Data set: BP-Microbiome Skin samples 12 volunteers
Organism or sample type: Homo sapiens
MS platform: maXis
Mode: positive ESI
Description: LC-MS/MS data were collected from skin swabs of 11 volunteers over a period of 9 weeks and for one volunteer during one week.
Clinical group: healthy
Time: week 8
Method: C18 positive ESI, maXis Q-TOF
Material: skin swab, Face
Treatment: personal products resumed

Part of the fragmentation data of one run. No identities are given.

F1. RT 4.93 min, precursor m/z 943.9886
137.055 = 41.7
169.104 = 45.5
451.264 = 41.7
455.323 = 46.2
467.312 = 48.5
477.244 = 47.7
584.333 = 43.2
750.346 = 65.9
761.271 = 43.2
943.987 = 100.0

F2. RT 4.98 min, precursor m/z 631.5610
93.068 = 52.4
152.085 = 49.0
176.901 = 44.8
177.091 = 47.6
207.135 = 47.6
231.121 = 52.4
316.283 = 66.5
338.265 = 100.0
535.357 = 47.6
629.275 = 48.2

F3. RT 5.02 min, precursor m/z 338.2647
110.101 = 48.0
127.078 = 56.7
133.061 = 42.5
133.079 = 51.2
151.152 = 42.5
203.027 = 55.1
207.103 = 42.5
216.143 = 44.1
323.185 = 40.9
338.260 = 100.0

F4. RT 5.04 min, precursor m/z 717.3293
141.088 = 19.5
159.082 = 17.3
184.101 = 18.9
241.174 = 22.3
313.184 = 23.5
343.216 = 17.3
425.085 = 18.3
578.103 = 18.3
699.417 = 18.9
717.328 = 100.0

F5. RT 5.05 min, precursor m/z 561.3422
99.106 = 68.7
170.070 = 66.7
200.139 = 65.6
209.128 = 65.6
217.158 = 72.7
222.099 = 66.7
233.114 = 74.7
254.251 = 69.7
363.258 = 83.8
559.320 = 100.0

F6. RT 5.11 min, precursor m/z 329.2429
101.073 = 27.8
129.066 = 55.2
130.050 = 100.0
131.053 = 35.4
147.078 = 40.4
148.077 = 25.3
195.137 = 26.0
295.236 = 40.1
312.223 = 33.2
329.247 = 90.6

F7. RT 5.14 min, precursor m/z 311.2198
134.967 = 53.6
149.121 = 51.8
183.104 = 63.6
257.191 = 45.5
258.123 = 66.4
263.191 = 48.2
266.186 = 50.9
277.175 = 46.4
293.177 = 100.0
295.188 = 50.0

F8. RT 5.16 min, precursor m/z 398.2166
105.031 = 80.2
130.047 = 44.8
148.081 = 56.1
149.062 = 100.0
152.119 = 58.6
215.130 = 59.5
223.098 = 46.6
348.150 = 62.1
361.253 = 52.6
379.264 = 55.2

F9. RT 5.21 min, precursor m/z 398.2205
93.067 = 94.5
105.032 = 90.3
153.099 = 94.5
196.124 = 100.0
201.159 = 80.6
229.070 = 77.8
229.196 = 77.8
337.162 = 70.8
355.162 = 87.5
396.236 = 70.8

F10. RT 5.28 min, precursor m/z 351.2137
127.112 = 40.6
167.106 = 41.4
199.109 = 39.8
209.073 = 48.1
224.124 = 41.4
276.143 = 40.6
286.297 = 57.1
290.243 = 51.9
349.289 = 38.4
351.214 = 100.0

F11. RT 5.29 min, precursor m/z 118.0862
100.997 = 10.0
118.087 = 100.0

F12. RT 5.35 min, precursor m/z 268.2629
97.063 = 28.9
151.074 = 26.9
153.146 = 26.4
164.932 = 27.9
169.052 = 31.2
222.193 = 24.5
245.104 = 42.8
249.229 = 26.9
251.201 = 34.6
268.267 = 100.0

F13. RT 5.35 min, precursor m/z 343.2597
95.092 = 68.1
130.047 = 100.0
137.132 = 69.1
163.077 = 69.1
173.111 = 79.8
191.104 = 66.0
227.125 = 68.1
277.222 = 80.9
325.243 = 76.6
327.220 = 75.5

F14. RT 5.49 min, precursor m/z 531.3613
185.120 = 79.5
249.142 = 62.5
311.937 = 68.2
337.177 = 65.9
438.789 = 64.8
484.179 = 69.3
510.008 = 72.7
511.349 = 64.8
522.742 = 64.8
529.346 = 100.0

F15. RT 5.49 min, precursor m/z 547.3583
112.088 = 29.5
138.123 = 31.9
140.121 = 39.6
245.135 = 38.2
284.125 = 30.9
381.222 = 31.4
386.949 = 29.5
422.163 = 31.4
544.401 = 34.8
547.358 = 100.0

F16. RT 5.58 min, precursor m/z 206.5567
84.956 = 25.8
89.945 = 16.8
105.033 = 100.0
164.991 = 21.5
168.998 = 17.6
178.998 = 20.3
195.049 = 54.7
196.052 = 19.9
197.007 = 40.2
204.051 = 19.1

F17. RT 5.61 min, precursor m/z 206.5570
105.034 = 100.0
105.056 = 34.4
106.039 = 35.2
107.040 = 44.0
149.101 = 32.0
160.993 = 36.0
178.998 = 41.6
197.014 = 32.8
203.021 = 32.8
204.062 = 39.2

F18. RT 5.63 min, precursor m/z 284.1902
110.102 = 34.8
183.107 = 32.3
200.120 = 39.2
213.172 = 25.3
215.019 = 42.4
219.175 = 35.4
221.116 = 38.6
247.250 = 34.8
267.156 = 29.7
282.281 = 100.0

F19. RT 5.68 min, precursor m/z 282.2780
93.069 = 86.1
99.084 = 100.0
111.113 = 64.6
135.119 = 55.7
174.939 = 59.5
221.110 = 63.3
222.884 = 63.3
226.098 = 58.3
263.204 = 60.8
267.155 = 93.7

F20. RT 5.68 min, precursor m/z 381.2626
140.069 = 43.2
141.130 = 25.2
213.974 = 26.9
229.151 = 24.8
263.120 = 26.5
295.157 = 25.6
299.163 = 25.2
347.212 = 26.1
379.244 = 31.6
381.261 = 100.0

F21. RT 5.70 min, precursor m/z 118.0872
102.452 = 28.7
118.085 = 100.0

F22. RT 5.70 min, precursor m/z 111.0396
88.021 = 71.9
98.032 = 100.0
100.038 = 71.9
111.042 = 71.9

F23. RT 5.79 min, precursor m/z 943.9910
213.123 = 46.5
431.242 = 59.9
438.214 = 49.6
441.211 = 51.2
501.348 = 44.9
584.353 = 48.0
633.726 = 60.6
740.224 = 51.2
823.428 = 43.3
943.984 = 100.0

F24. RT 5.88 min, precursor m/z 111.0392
74.977 = 73.1
97.033 = 100.0
99.013 = 60.2

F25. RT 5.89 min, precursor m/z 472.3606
95.082 = 38.2
236.149 = 100.0
237.156 = 49.3
245.135 = 39.0
271.201 = 48.5
294.297 = 41.9
337.100 = 44.1
377.158 = 51.5
437.286 = 40.4
472.360 = 77.2

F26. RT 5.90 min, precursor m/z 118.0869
90.623 = 1.9
97.623 = 15.6
118.088 = 100.0

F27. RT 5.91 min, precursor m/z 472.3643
110.104 = 43.0
153.092 = 32.8
181.119 = 31.7
218.138 = 36.0
236.148 = 98.4
284.246 = 33.3
382.395 = 31.7
447.812 = 36.0
456.087 = 32.3
472.360 = 100.0

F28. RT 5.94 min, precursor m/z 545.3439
125.058 = 80.5
155.105 = 93.5
235.228 = 74.0
347.205 = 76.6
371.129 = 75.3
389.284 = 79.2
415.175 = 72.7
415.256 = 81.8
429.276 = 85.7
545.345 = 100.0

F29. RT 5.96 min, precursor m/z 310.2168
99.076 = 29.2
137.095 = 25.1
151.099 = 26.6
157.097 = 28.6
165.093 = 31.2
193.122 = 100.0
194.126 = 58.8
203.038 = 26.1
219.208 = 29.2
292.187 = 31.2

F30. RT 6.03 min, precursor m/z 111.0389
81.517 = 26.0
90.527 = 33.3
91.985 = 11.0
97.527 = 25.6
98.511 = 28.8
99.494 = 22.8
99.529 = 100.0
